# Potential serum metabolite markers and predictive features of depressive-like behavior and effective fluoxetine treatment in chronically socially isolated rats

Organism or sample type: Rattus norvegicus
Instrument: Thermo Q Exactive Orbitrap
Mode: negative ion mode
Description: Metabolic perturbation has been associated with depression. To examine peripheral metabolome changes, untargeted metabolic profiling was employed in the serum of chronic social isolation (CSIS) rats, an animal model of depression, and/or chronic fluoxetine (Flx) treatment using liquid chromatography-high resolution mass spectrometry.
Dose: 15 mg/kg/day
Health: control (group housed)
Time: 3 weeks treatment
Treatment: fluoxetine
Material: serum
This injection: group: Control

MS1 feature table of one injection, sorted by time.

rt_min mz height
10.81 89.025 4.3e7
10.86 103.041 6.8e5
10.92 135.031 7.1e6
10.92 149.047 7.5e5
10.97 206.104 8.3e6
10.97 146.083 2.0e6
10.97 91.004 2.0e6
10.97 90.028 1.7e6
10.97 187.110 1.3e6
10.97 165.041 7.1e5
10.97 166.030 6.7e5
11.13 89.025 4.2e7
11.19 124.009 4.6e7
11.19 191.996 9.2e6
11.19 327.970 4.4e6
11.19 463.944 3.5e6
11.19 259.982 2.9e6
11.19 531.931 2.7e6
11.19 599.919 2.2e6
11.19 87.009 2.0e6
11.19 102.958 1.1e6
11.19 130.052 8.6e5
11.24 180.974 4.2e7
11.24 157.013 2.7e6
11.24 112.983 1.7e6
11.24 112.991 1.6e6
11.24 112.981 7.4e5
11.30 112.987 2.2e8
11.30 316.948 6.2e7
11.30 248.961 5.8e7
11.30 384.936 4.7e7
11.30 452.923 4.3e7
11.30 520.910 3.3e7
11.30 588.898 2.9e7
11.30 186.039 1.6e7
11.30 390.001 5.1e6
11.30 322.013 5.0e6
11.30 457.988 4.1e6
11.30 254.026 3.6e6
11.30 525.975 3.6e6
11.30 593.963 3.5e6
11.30 661.951 2.9e6
11.30 729.938 2.3e6
11.30 797.926 1.7e6
11.30 727.406 1.6e6
11.30 761.400 1.4e6
11.30 693.412 1.3e6
11.30 631.940 1.0e6
11.30 795.394 1.0e6
11.30 780.389 9.0e5
11.30 398.951 7.9e5
11.30 563.952 7.8e5
11.30 156.029 7.7e5
11.30 330.964 7.4e5
11.35 118.052 1.0e7
11.35 65.435 1.4e6
11.35 112.990 1.2e6
11.35 466.938 9.7e5
11.35 534.925 9.3e5
11.35 602.913 9.2e5
11.35 112.992 8.9e5
11.35 658.890 7.6e5
11.35 74.025 6.9e5
11.40 198.050 6.6e6
11.40 88.041 2.8e6
11.40 173.094 2.6e6
11.40 241.081 1.2e6
11.40 733.411 1.2e6
11.40 767.405 9.5e5
11.40 801.398 6.7e5
11.51 759.369 1.3e6
11.56 656.886 2.3e7
11.56 724.873 1.8e7
11.56 792.861 1.2e7
11.56 690.879 7.1e6
11.56 758.867 6.0e6
11.56 622.892 5.1e6
11.56 860.848 4.2e6
11.56 826.854 3.0e6
11.56 91.004 1.8e6
11.56 691.381 1.7e6
11.56 725.375 1.7e6
11.56 793.362 1.6e6
11.56 657.387 1.5e6
11.56 623.394 1.3e6
11.56 112.983 1.1e6
11.56 72.990 1.0e6
11.56 827.356 9.4e5
11.56 80.544 7.2e5
11.73 146.047 1.1e7
11.73 236.016 8.8e6
11.73 304.003 5.2e6
11.73 168.029 4.3e6
11.73 371.990 4.3e6
11.73 214.034 3.4e6
11.73 439.978 3.2e6
11.73 507.965 3.1e6
11.73 575.953 2.3e6
11.73 643.940 2.2e6
11.73 87.009 1.7e6
11.73 128.037 1.1e6
11.73 650.413 9.8e5
11.73 684.407 8.0e5
11.73 152.061 7.5e5
11.89 87.009 1.5e6
11.89 112.983 6.7e5
11.94 225.062 7.4e6
11.94 417.012 5.8e6
11.94 484.999 3.9e6
11.94 552.986 2.7e6
11.94 688.962 1.6e6
11.94 189.089 9.5e5
12.00 145.063 2.0e8
12.00 213.050 5.2e7
12.00 89.025 3.9e7
12.00 313.113 2.8e7
12.00 127.053 1.5e7
12.00 281.037 1.1e7
12.00 128.037 8.7e6
12.00 349.024 7.0e6
12.00 146.060 1.4e6
12.00 257.076 1.2e6
12.00 92.035 1.0e6
12.05 91.004 2.2e6
12.05 135.031 8.7e5
12.10 164.040 4.6e6
12.10 232.026 1.6e6
12.16 89.025 3.9e7
12.16 199.034 2.6e6
12.16 74.025 1.4e6
12.16 193.036 7.5e5
12.21 104.036 5.9e7
12.21 131.047 3.0e7
12.21 172.024 6.5e6
12.21 231.060 5.3e6
12.21 258.071 3.4e6
12.21 113.037 2.5e6
12.21 108.044 2.5e6
12.21 135.031 2.5e6
12.21 188.105 2.4e6
12.21 145.099 9.0e5
12.21 285.081 7.3e5
12.27 148.063 7.8e5
12.32 132.031 2.4e6
12.32 137.042 1.0e6
12.65 203.068 2.3e6
12.65 90.028 1.2e6
12.65 185.057 7.3e5
12.76 131.084 4.4e7
12.76 174.089 3.6e7
12.76 349.184 4.0e6
12.76 195.052 3.0e6
12.76 242.076 2.4e6
12.76 91.004 1.9e6
12.76 87.009 1.5e6
12.76 371.166 1.5e6
12.76 92.035 1.1e6
12.76 165.041 9.8e5
12.82 89.025 3.9e7
13.04 274.104 2.9e6
13.04 214.049 1.3e6
13.15 89.025 3.4e7
13.37 253.050 2.1e6
13.60 630.803 2.2e6
13.71 87.009 1.3e6
13.71 775.362 7.2e5
13.93 89.025 3.5e7
13.99 302.101 6.6e6
13.99 242.080 2.2e6
14.10 92.035 1.1e6
14.37 90.028 1.1e6
14.54 89.025 3.3e7
14.54 87.009 1.3e6
14.98 89.025 3.0e7
14.98 158.980 1.6e6
14.98 92.035 1.1e6
15.04 91.004 2.2e6
15.04 87.009 1.3e6
15.26 90.028 1.1e6
15.37 186.126 7.9e5
15.59 89.025 3.2e7
15.75 89.025 3.0e7
15.80 96.961 1.7e6
15.86 87.009 1.3e6
15.86 61.988 7.4e5
16.13 154.063 6.6e7
16.13 163.074 1.0e7
16.13 309.132 1.7e6
16.13 110.074 9.3e5
16.13 155.060 7.1e5
16.19 91.004 2.1e6
16.24 89.025 3.4e7
16.46 87.009 1.4e6
16.46 241.092 9.0e5
16.52 89.025 3.6e7
16.52 131.084 2.3e7
16.52 174.108 4.4e6
16.52 183.113 3.4e6
16.52 347.216 2.1e6
16.52 156.079 1.6e6
